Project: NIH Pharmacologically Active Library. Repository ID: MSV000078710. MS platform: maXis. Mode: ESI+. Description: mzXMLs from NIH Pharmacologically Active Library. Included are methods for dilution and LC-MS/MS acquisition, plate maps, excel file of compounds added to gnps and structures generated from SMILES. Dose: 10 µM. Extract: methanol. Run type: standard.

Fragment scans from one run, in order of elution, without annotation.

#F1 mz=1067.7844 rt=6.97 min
m/z	143.0130	213.8211	241.9796	487.2112	537.3953	538.4263	551.4130	551.8821	552.4039	553.3649	554.3711	555.2728	555.3698	556.4111
Abundance	28	27	25	25	100	27	67	25	42	89	31	41	64	27

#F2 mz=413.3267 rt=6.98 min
m/z	67.0718	109.1000	127.0576	136.9414	156.9330	174.8981	217.0960	263.1583	309.2301	314.9720	335.2459	339.1273	379.3829	413.3225
Abundance	8	9	9	10	8	10	8	8	7	8	9	7	8	100

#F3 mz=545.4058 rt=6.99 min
m/z	162.9383	178.9512	180.9483	231.0042	233.0128	234.9597	234.9980	247.0206	275.0356	331.1007	416.2971	509.1502	513.1468	515.3719
Abundance	100	67	97	97	98	62	60	59	57	80	61	72	74	57

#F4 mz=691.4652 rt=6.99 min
m/z	161.9923	175.0350	216.9846	259.0225	260.1096	262.8614	412.4360	425.2504	446.2428	456.7692	466.4505	478.0202	620.3787	691.4582
Abundance	21	18	17	17	16	16	17	16	17	17	16	17	17	100

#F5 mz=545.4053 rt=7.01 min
m/z	107.0845	119.0870	164.9299	180.9447	192.9230	208.9738	216.9756	219.0002	220.9853	223.0017	247.0017	329.1079	334.1170	545.3998
Abundance	17	13	13	19	14	13	17	14	18	22	13	34	20	100

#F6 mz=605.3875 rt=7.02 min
m/z	95.0541	224.9846	234.9565	249.0021	249.1528	256.9923	458.1183	461.3318	534.9242	537.3849	557.3988	591.3726	603.3393	603.4036
Abundance	24	16	16	17	23	22	20	17	29	100	20	24	20	28

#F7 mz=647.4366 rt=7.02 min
m/z	126.0366	130.1588	153.0452	161.8833	221.0108	235.0511	247.0555	403.1874	491.1860	531.4314	537.3867	538.3876	612.4127	647.4310
Abundance	11	11	12	11	14	12	11	10	9	14	9	9	13	100

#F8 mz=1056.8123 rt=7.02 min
m/z	537.3932	538.3967	539.3946	540.3920	541.3947	544.3686
Abundance	80	100	48	9	4	2

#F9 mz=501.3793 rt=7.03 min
m/z	97.0968	102.0216	109.0627	139.0739	142.0542	199.0756	241.1136	377.2037	413.2937	469.3354	485.8987	499.4033	499.4429	501.3723
Abundance	5	5	6	5	6	5	6	5	5	6	5	5	5	100

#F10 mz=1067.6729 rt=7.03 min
m/z	143.0127	314.1709	331.1698	376.8288	431.9507	474.8622	537.3904	551.4052	553.2536	553.3681	554.2617	554.3679	555.0993	555.2656
Abundance	4	4	4	4	4	4	6	4	100	8	51	5	4	13

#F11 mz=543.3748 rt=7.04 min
m/z	162.9369	178.9460	191.9404	202.9650	216.9730	233.0144	234.9537	247.0128	329.1010	331.1245	425.1481	507.1278	540.3994	541.3833
Abundance	62	46	44	45	44	68	100	65	47	48	49	42	83	42

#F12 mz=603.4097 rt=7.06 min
m/z	117.0829	125.0601	216.9939	229.0456	236.0017	293.0847	337.2247	343.1128	347.2767	419.8181	537.3948	557.4238	580.4572	603.4057
Abundance	16	12	17	12	13	11	13	11	12	13	47	16	13	100

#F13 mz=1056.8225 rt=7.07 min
m/z	537.3940	538.3971	539.3962	540.3953	541.3961	544.3613
Abundance	100	95	57	16	5	2

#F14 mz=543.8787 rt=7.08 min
m/z	134.9397	162.9354	164.9277	167.0523	167.0960	180.9459	194.9265	196.9472	218.9955	220.9748	232.9872	259.0421	274.0467	403.1509
Abundance	42	100	69	37	37	64	54	39	37	42	39	49	43	48

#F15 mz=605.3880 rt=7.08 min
m/z	189.1656	267.0182	305.2813	351.2006	396.9936	421.1611	448.3103	463.2113	501.9154	509.8480	537.3892	538.3971	579.6995	603.3995
Abundance	21	24	24	20	24	20	21	20	19	31	100	24	24	40

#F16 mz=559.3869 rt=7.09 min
m/z	123.0516	174.2094	249.1785	263.9892	302.7722	310.3235	329.1051	423.1768	429.2994	445.2602	543.7445	546.3234	554.9309	559.3845
Abundance	12	14	12	15	13	11	11	10	10	11	10	11	13	100

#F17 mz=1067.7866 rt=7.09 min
m/z	129.9888	143.0167	237.0974	260.9806	313.1806	403.1762	535.0772	537.3868	540.8569	551.4108	553.2550	553.3646	554.2643	555.3733
Abundance	22	21	23	21	22	21	22	38	24	23	58	100	34	31

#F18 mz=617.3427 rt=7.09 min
m/z	168.9399	216.9792	220.9906	222.9426	240.9583	241.9657	242.9589	243.9592	331.1063	347.1356	409.1428	410.1383	537.3892	578.3472
Abundance	48	29	21	29	100	26	32	18	22	21	38	21	29	28

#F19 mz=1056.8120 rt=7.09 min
m/z	537.3925	538.3978	538.5089	539.3960	540.3936	541.3968	543.3608
Abundance	99	100	2	62	15	3	2

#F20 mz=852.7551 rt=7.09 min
m/z	130.9892	143.0148	144.0184	177.1694	180.9540	293.1288	314.2206	537.4033	538.3962	539.4068	548.3536	678.3939	802.4318	808.9741
Abundance	17	100	25	21	28	17	18	36	21	22	18	18	17	17

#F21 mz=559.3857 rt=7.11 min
m/z	109.0669	133.0979	150.0953	153.0135	160.9757	163.1522	227.0377	240.1782	243.1764	249.1910	276.1296	375.2119	401.2123	559.3848
Abundance	15	16	15	12	16	19	15	19	18	13	13	12	19	100

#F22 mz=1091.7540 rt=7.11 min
m/z	240.9600	242.9568	409.1449	410.1541	411.1504	412.1375	518.9892	537.3818	577.3339	578.3354	579.3312	580.3274	581.3450	1089.7200
Abundance	30	14	24	9	14	7	7	10	100	60	45	14	13	10

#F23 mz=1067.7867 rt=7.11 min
m/z	121.0440	219.1599	303.0596	369.3211	371.4508	481.2726	537.3890	538.3863	543.6331	551.4048	552.4185	553.2462	553.3755	555.3612
Abundance	28	21	23	23	23	26	100	34	21	41	38	30	63	30

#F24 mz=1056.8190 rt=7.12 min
m/z	537.3933	538.2866	538.3972	539.3950	540.3961	541.3984	543.3737
Abundance	96	2	100	57	14	3	2

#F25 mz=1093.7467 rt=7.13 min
m/z	239.9161	240.9567	242.9520	339.7035	406.9336	409.1428	411.1450	577.2629	577.3315	578.3353	579.3306	580.3340	581.3179	581.3374
Abundance	7	29	13	7	6	33	10	9	100	41	54	24	7	7

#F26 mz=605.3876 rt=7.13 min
m/z	186.9928	208.9713	218.9756	222.9863	231.0016	287.1519	325.2422	417.6674	518.6538	536.7820	537.3893	538.3943	540.3974	603.4055
Abundance	28	22	24	22	27	22	25	34	21	21	88	44	26	100

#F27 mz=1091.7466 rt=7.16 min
m/z	240.9581	241.9591	242.9593	409.1451	410.1499	411.1517	537.4143	538.3942	577.3350	578.3371	579.3351	580.3414	581.3402	618.3738
Abundance	18	7	7	27	12	14	8	6	100	27	49	20	10	7

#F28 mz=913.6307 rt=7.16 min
m/z	210.0922	243.0678	251.7868	350.2130	355.7173	374.1373	381.3245	399.2084	399.3331	400.2122	401.2042	404.2963	537.3958	538.3969
Abundance	4	7	3	4	4	4	4	100	3	27	17	3	5	5

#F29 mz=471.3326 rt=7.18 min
m/z	132.9831	160.0075	210.1497	211.0827	240.1565	242.1656	324.2234	340.2465	362.9875	365.2054	401.1165	425.3166	468.3056	471.3307
Abundance	9	9	11	9	9	11	7	8	7	9	10	10	10	100

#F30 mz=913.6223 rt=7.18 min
m/z	215.9394	232.0402	235.8944	245.8436	361.2074	388.3326	399.2092	400.2102	401.2056	401.2428	402.1736	403.3280	537.3878	571.5575
Abundance	8	8	7	8	9	8	100	33	19	8	8	11	12	9

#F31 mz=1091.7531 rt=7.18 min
m/z	113.0224	175.1590	240.9571	241.9632	242.9596	409.1470	410.1585	411.1452	577.3340	578.3365	578.6072	579.3287	580.3278	580.6198
Abundance	8	9	18	11	14	46	15	15	100	46	9	56	11	8

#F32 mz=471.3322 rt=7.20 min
m/z	123.1131	146.0553	173.0760	184.8891	208.0598	232.0489	242.1899	276.0795	395.2498	398.1277	435.8514	455.1581	469.3261	471.3266
Abundance	15	13	14	17	17	17	19	15	15	19	21	15	14	100

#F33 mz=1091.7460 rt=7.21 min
m/z	161.0259	240.9568	242.9606	243.9494	339.1271	409.1433	410.1448	411.1380	577.3332	578.3339	579.3356	580.3339	581.3176	791.4847
Abundance	7	23	14	6	6	21	11	19	100	21	56	30	12	7

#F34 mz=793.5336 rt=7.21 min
m/z	234.9904	373.2244	385.1614	386.1698	450.2853	452.8595	481.1494	534.3815	537.3853	540.7910	599.3516	658.4070	774.3156	793.5356
Abundance	20	22	25	20	41	22	22	23	51	22	28	24	22	100

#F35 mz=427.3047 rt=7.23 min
m/z	108.0796	155.0661	158.9541	174.0936	199.1344	205.1476	208.9710	211.0997	236.9775	249.8288	262.0423	422.5172	423.7495	427.3066
Abundance	15	16	18	14	14	20	15	14	15	22	18	15	15	100

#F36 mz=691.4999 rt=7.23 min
m/z	119.0876	181.8920	211.1489	232.9990	264.8723	283.8557	309.2721	349.1367	435.9721	471.9040	506.3209	536.1588	546.5877	691.4962
Abundance	17	19	18	19	17	28	19	22	21	20	22	17	17	100

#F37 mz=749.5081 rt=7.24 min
m/z	185.1166	233.0081	233.1813	251.9790	538.4078	540.4118	577.3289	693.3757	695.3508	703.4938	709.3627	719.4789	746.5016	749.4984
Abundance	28	18	19	18	19	24	19	21	32	18	20	22	22	100

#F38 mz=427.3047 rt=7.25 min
m/z	79.8703	119.0790	127.8847	150.1318	156.1388	156.9706	172.1140	243.9467	244.0990	252.0424	315.2903	371.1669	424.3319	427.3039
Abundance	26	35	33	33	28	26	35	23	28	21	37	30	20	100

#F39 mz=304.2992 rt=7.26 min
m/z	91.0489	92.0645	144.9607	158.0947	171.0087	174.1095	181.9512	189.9876	201.0322	210.9063	212.2359	213.2443	218.9771	272.1126
Abundance	49	44	50	72	46	50	68	50	66	74	100	94	56	69

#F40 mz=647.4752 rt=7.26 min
m/z	134.0663	138.0594	158.9643	283.9633	291.8828	350.0711	415.0558	537.3914	538.3857	545.3698	555.0385	603.3744	645.7376	647.4700
Abundance	13	15	16	17	17	16	14	22	15	16	14	15	18	100

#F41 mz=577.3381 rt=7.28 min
m/z	133.0955	163.8520	168.9431	170.9344	195.1245	227.1154	240.9607	242.9577	409.1432	411.1381	535.2378	568.4066	575.3855	575.4397
Abundance	16	16	14	20	16	13	100	32	52	20	14	20	16	26

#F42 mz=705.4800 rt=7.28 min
m/z	146.0746	175.1404	191.0232	226.9625	353.3520	418.2896	537.3865	538.3828	559.8267	575.1458	670.4332	697.4679	703.4931	705.4741
Abundance	23	30	19	21	29	22	22	18	25	21	24	25	18	100

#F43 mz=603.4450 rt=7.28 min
m/z	162.9335	181.9511	330.1021	359.2918	379.9570	433.7601	457.7567	470.9449	517.3586	537.1597	537.3964	538.3960	601.3420	603.4431
Abundance	14	11	14	11	12	12	16	14	13	12	62	12	15	100

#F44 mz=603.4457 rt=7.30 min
m/z	117.0934	216.9815	227.1002	244.8268	258.0303	341.3188	369.2324	375.2921	387.1796	473.2061	489.8062	497.0702	537.3955	538.3973
Abundance	25	18	19	17	18	17	17	22	17	22	19	19	100	19

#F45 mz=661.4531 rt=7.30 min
m/z	218.0765	248.1955	275.0453	337.1069	391.1954	403.1434	439.1964	439.2320	498.9535	551.3358	579.3102	587.4248	647.7765	661.4466
Abundance	15	12	12	15	12	12	14	16	13	14	12	12	17	100

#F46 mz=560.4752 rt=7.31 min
m/z	101.0567	146.9466	183.1099	224.9100	231.1281	231.7822	236.1233	349.1774	357.1781	371.1855	410.3204	412.9250	449.1779	484.0878
Abundance	84	72	72	80	92	72	100	82	86	72	82	72	90	100

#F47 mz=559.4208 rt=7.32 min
m/z	129.9908	149.1308	155.0139	227.9587	243.1261	247.7566	250.0425	301.1389	301.2080	390.2520	458.3609	462.9146	515.3623	549.8679
Abundance	68	82	100	93	95	88	66	73	68	68	66	98	66	75

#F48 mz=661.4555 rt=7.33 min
m/z	180.9454	193.1082	242.9927	247.0272	295.1796	313.2044	384.1339	472.0938	495.2557	495.2669	537.3973	575.8705	646.2775	658.9124
Abundance	41	52	42	44	41	44	63	42	100	65	65	52	44	43

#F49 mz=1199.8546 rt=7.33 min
m/z	133.0241	190.9926	240.8041	301.2080	488.9209	537.3892	538.3890	539.4020	548.1285	635.1988	685.4285	686.4116	686.4524	687.4243
Abundance	8	10	8	12	9	100	34	14	11	8	33	10	14	12

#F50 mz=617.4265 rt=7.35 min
m/z	117.0911	119.0831	143.0876	156.9527	186.9433	224.9485	240.9604	242.9566	333.2658	409.1453	411.1527	577.3244	615.4550	617.4238
Abundance	16	16	18	15	15	18	31	17	16	22	34	20	18	100

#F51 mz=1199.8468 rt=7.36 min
m/z	288.0522	374.8600	391.0661	536.8587	537.3942	538.3910	539.3804	607.3688	635.6450	640.4110	661.5253	685.4202	686.4371	687.3115
Abundance	12	10	12	11	100	63	31	10	12	10	12	26	29	12

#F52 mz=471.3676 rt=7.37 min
m/z	173.0944	228.0972	287.2222	331.1151	349.1850	362.1892	363.1869	364.1178	365.1098	394.8029	412.2055	464.6553	469.2228	471.3617
Abundance	14	11	10	10	9	17	10	10	14	9	9	14	10	100

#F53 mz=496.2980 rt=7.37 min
m/z	105.0674	144.8575	173.1284	226.9503	249.1372	251.8115	266.9267	318.7914	416.8535	426.7950	480.4426	493.0317	494.3274	496.3011
Abundance	26	27	14	24	21	20	12	20	13	18	16	24	16	100

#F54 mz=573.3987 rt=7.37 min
m/z	155.9621	184.8864	240.9566	249.8728	253.0954	304.1551	406.0260	409.1586	525.5291	527.2964	527.4243	556.6238	569.8497	573.3923
Abundance	11	10	15	11	10	10	12	15	11	10	10	11	12	100

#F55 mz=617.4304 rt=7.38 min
m/z	102.0617	144.0752	168.9415	240.8785	240.9592	242.9570	291.1416	329.1069	386.1817	403.1915	409.1449	531.2434	577.3356	578.3391
Abundance	22	27	22	25	100	91	24	27	25	22	60	24	75	29

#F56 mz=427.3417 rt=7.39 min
m/z	107.0721	109.0999	127.1158	147.1203	150.0925	169.1343	178.0443	191.0697	213.1491	326.1789	339.7210	383.1640	407.2780	425.3486
Abundance	69	59	80	59	72	85	100	61	61	67	74	85	80	70

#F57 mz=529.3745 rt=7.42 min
m/z	104.9999	107.9615	137.9375	143.0177	144.0171	201.1614	228.1028	275.0780	278.1366	342.2640	482.8049	485.3842	510.4981	523.0217
Abundance	87	100	93	94	78	85	74	78	96	98	89	76	74	83

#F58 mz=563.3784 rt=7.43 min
m/z	129.9861	146.0887	201.1050	292.8791	298.3475	371.1964	381.3035	409.7717	421.1347	433.2079	561.3839	561.4371	561.4748	563.3737
Abundance	23	21	20	23	22	20	21	35	24	22	32	22	20	100

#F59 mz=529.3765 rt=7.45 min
m/z	88.9891	143.0151	144.0250	260.2443	309.1880	342.2645	475.2476	487.2723	492.7708	496.3206	500.5821	527.3905	527.4373	529.3752
Abundance	20	56	22	25	27	26	25	20	26	22	20	19	27	100

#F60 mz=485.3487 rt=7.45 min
m/z	117.1106	129.9863	153.0576	176.0977	195.0187	209.0918	242.0939	258.1422	279.1736	305.1798	313.3737	314.7317	384.2245	485.3422
Abundance	14	11	12	11	12	12	12	12	14	11	10	15	13	100

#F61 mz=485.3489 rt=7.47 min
m/z	194.9326	215.1852	229.0902	254.1636	262.8484	301.1910	309.7412	321.1268	328.1772	366.9375	442.3201	469.4513	483.3579	485.3442
Abundance	8	7	6	7	7	9	10	8	7	7	8	7	8	100

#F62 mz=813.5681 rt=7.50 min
m/z	211.0909	251.0444	274.0789	326.0854	339.1782	356.0879	430.8626	527.8262	537.3932	538.3955	539.3938	687.1657	749.5656	811.2833
Abundance	30	28	26	27	27	27	26	32	100	27	38	28	28	30

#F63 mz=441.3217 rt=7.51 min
m/z	133.1046	162.9157	178.1587	180.9350	194.9299	214.9080	268.9043	270.1787	287.0638	347.1573	352.6712	353.6812	371.1665	441.3194
Abundance	30	23	33	27	27	27	27	26	27	23	25	30	27	100

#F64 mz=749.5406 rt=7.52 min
m/z	107.9658	185.8908	252.1718	316.1247	319.2820	526.2276	654.7406	693.3497	698.7719	709.3807	711.3760	725.6209	747.5038	749.5314
Abundance	18	18	19	20	21	18	20	24	18	46	44	18	24	100

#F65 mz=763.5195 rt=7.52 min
m/z	117.0913	149.0071	157.1026	172.0695	280.1257	343.1527	363.8028	425.2505	456.8500	537.4053	685.4197	740.5048	761.5569	763.5157
Abundance	13	16	14	15	13	15	15	14	12	24	12	14	14	100

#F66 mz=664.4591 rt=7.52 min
m/z	168.9663	251.0384	273.9343	303.2117	327.0712	327.1181	363.3625	383.1409	384.1260	495.2623	551.3249	552.3173	661.4503	662.4556
Abundance	19	19	19	18	28	19	20	19	18	100	51	24	22	21

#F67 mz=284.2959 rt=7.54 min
m/z	96.0835	116.1061	137.0184	168.0234	170.0911	171.1102	174.1988	183.0994	185.1249	210.1201	213.1059	222.2408	224.1349	239.8790
Abundance	77	73	73	78	80	80	88	85	88	80	88	100	77	75

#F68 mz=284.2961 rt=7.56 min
m/z	44.9096	97.1009	102.0922	117.0699	138.0971	158.1576	182.0939	184.1057	198.1238	199.1195	210.1192	212.1386	214.9903	229.2778
Abundance	43	48	38	41	46	40	50	100	42	44	40	41	47	40

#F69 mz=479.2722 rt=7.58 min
m/z	107.9724	129.9982	149.0198	226.9032	251.0456	281.7113	282.8449	314.1401	345.2032	388.3806	395.2356	430.1915	465.2965	479.2706
Abundance	18	13	11	10	12	12	11	11	12	13	17	12	16	100

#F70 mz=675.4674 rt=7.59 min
m/z	79.1110	138.9382	190.1692	216.9854	352.8557	383.1267	399.2064	439.2190	495.2623	537.3723	537.3983	649.1324	672.4467	675.4669
Abundance	15	14	12	13	14	22	15	12	13	13	14	13	14	100

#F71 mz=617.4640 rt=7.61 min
m/z	111.0357	233.1600	240.9521	242.9537	272.8712	359.8614	409.1490	502.3114	517.3708	577.3141	577.4722	592.8208	615.5750	617.4573
Abundance	17	17	15	21	13	13	22	15	13	32	14	15	24	100

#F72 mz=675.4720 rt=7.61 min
m/z	101.0948	120.9913	184.8972	207.2138	215.0567	335.2094	439.1970	537.3918	551.3254	621.5985	648.4353	672.4079	672.5834	675.4642
Abundance	19	22	22	18	19	18	33	52	31	18	20	20	19	100

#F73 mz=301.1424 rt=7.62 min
m/z	66.9431	146.9104	153.8688	180.0818	184.1105	185.1209	209.1177	211.1383	212.0985	212.2319	242.1033	267.3365	299.2372
Abundance	33	35	20	51	52	100	52	45	42	41	31	35	34

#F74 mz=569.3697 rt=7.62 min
m/z	158.0069	158.9541	175.0797	215.1849	226.8963	226.9533	231.1705	283.2690	307.0080	521.3170	566.3676	567.3629	567.3947	569.3694
Abundance	39	41	39	44	32	35	35	37	37	46	32	37	100	47

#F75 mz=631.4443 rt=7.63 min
m/z	115.0753	138.9775	158.9666	165.0924	226.9533	429.3728	523.6462	529.2130	596.3491	599.0594	629.1041	629.3538	629.4202	631.4394
Abundance	9	8	8	8	8	8	8	8	11	9	9	9	9	100

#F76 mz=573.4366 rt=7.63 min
m/z	138.8321	182.8922	248.1767	283.2690	315.3005	323.2131	329.1911	357.2534	396.2318	397.1158	534.5376	535.3954	571.3666	573.4307
Abundance	8	8	12	9	10	9	9	8	8	10	12	9	14	100

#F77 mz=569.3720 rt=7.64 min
m/z	49.9310	226.9456	297.9081	309.6852	372.1640	428.4330	438.8192	519.1968	525.4149	534.2983	566.6849	567.3707	567.4717	569.3718
Abundance	68	82	73	61	61	61	79	71	73	68	63	79	73	100

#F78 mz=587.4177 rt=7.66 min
m/z	149.0898	173.0945	187.1451	227.9471	256.1605	262.1779	273.1575	284.8090	323.9438	346.1718	358.7752	381.2928	520.2571	577.8267
Abundance	74	100	82	98	100	74	90	73	80	80	86	76	80	96

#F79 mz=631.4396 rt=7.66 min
m/z	190.1604	226.9581	268.9860	273.2069	281.0439	282.0647	284.9989	295.1292	362.0096	362.9152	584.9823	596.3934	628.4344	631.4440
Abundance	24	33	27	30	27	26	32	26	27	28	25	29	28	100

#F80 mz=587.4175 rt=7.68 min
m/z	130.1589	151.9712	187.1422	246.9523	256.0138	265.1477	266.1664	295.8060	338.1932	360.2203	519.2708	576.8794	585.3815	587.4109
Abundance	32	25	26	32	37	27	28	23	39	30	56	32	26	100

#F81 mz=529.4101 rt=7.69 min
m/z	104.9961	107.0990	109.1000	177.0870	184.8865	213.1579	327.1108	362.2252	371.0974	387.2072	434.1745	459.2737	463.2920	486.8464
Abundance	90	86	90	88	100	86	84	80	78	77	75	86	84	77

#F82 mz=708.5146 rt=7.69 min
m/z	258.1519	383.1410	439.2012	440.2159	495.2629	496.2662	551.3275	552.3282	607.3826	663.4327	687.4703	688.4505	705.4984	706.4662
Abundance	30	30	73	35	100	45	79	32	55	42	32	38	32	37

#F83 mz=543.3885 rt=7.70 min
m/z	184.8907	241.2121	263.0064	290.1643	329.3247	353.1720	399.2127	428.1199	478.5074	520.0089	525.4149	540.3978	541.4337	543.3855
Abundance	11	14	10	10	11	11	12	10	12	11	12	18	10	100

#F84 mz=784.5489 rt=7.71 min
m/z	105.0796	107.0700	108.0775	122.0956	123.0913	124.0859	133.0907	399.2445	439.2039	440.1998	495.2564	551.3220	685.4359	686.4359
Abundance	8	11	9	100	23	53	8	9	8	10	30	10	9	8

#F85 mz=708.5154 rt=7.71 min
m/z	383.1364	385.1927	438.9378	439.2004	440.2057	495.2683	496.2688	497.2645	551.3235	604.3957	607.3820	665.4634	688.4786	706.4581
Abundance	27	20	20	32	22	100	31	23	50	23	41	38	32	26

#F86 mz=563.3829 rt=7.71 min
m/z	117.0395	195.9843	224.0690	266.9656	272.1778	284.8120	294.2026	523.3798	556.2246	556.3654	560.3583	561.3322	561.4224	563.3746
Abundance	21	20	20	19	27	19	19	26	20	23	23	23	24	100

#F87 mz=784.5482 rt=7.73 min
m/z	107.0732	122.0555	122.0957	123.0933	124.0858	383.1721	439.2170	495.2610	551.3140	663.4533	664.4554	685.4298	686.4381	731.4389
Abundance	6	5	100	13	26	6	7	26	8	7	7	6	6	5

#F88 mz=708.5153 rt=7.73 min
m/z	383.1372	439.2006	440.2000	495.2617	496.2662	551.3209	552.3323	553.3254	607.3890	608.3856	609.3923	663.4479	687.4841	705.4708
Abundance	29	38	20	100	43	67	37	27	66	20	25	36	21	36

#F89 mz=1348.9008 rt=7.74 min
m/z	550.4521	566.9837	685.3122	685.4325	686.4337	687.4424	688.4452
Abundance	2	2	2	100	50	19	3

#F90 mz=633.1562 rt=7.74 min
m/z	125.0554	184.8892	218.0560	226.0428	267.0081	269.2503	285.0093	288.0121	344.7990	361.0254	405.2644	561.3627	565.4161	631.6180
Abundance	84	82	98	79	77	75	100	88	79	91	88	86	98	77

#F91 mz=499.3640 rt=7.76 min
m/z	134.9893	158.9639	184.8808	210.9086	249.0960	250.8866	326.1894	327.2255	369.2108	370.2117	412.2090	457.3002	495.5399	496.3289
Abundance	49	49	100	43	61	50	68	61	51	46	46	59	51	54
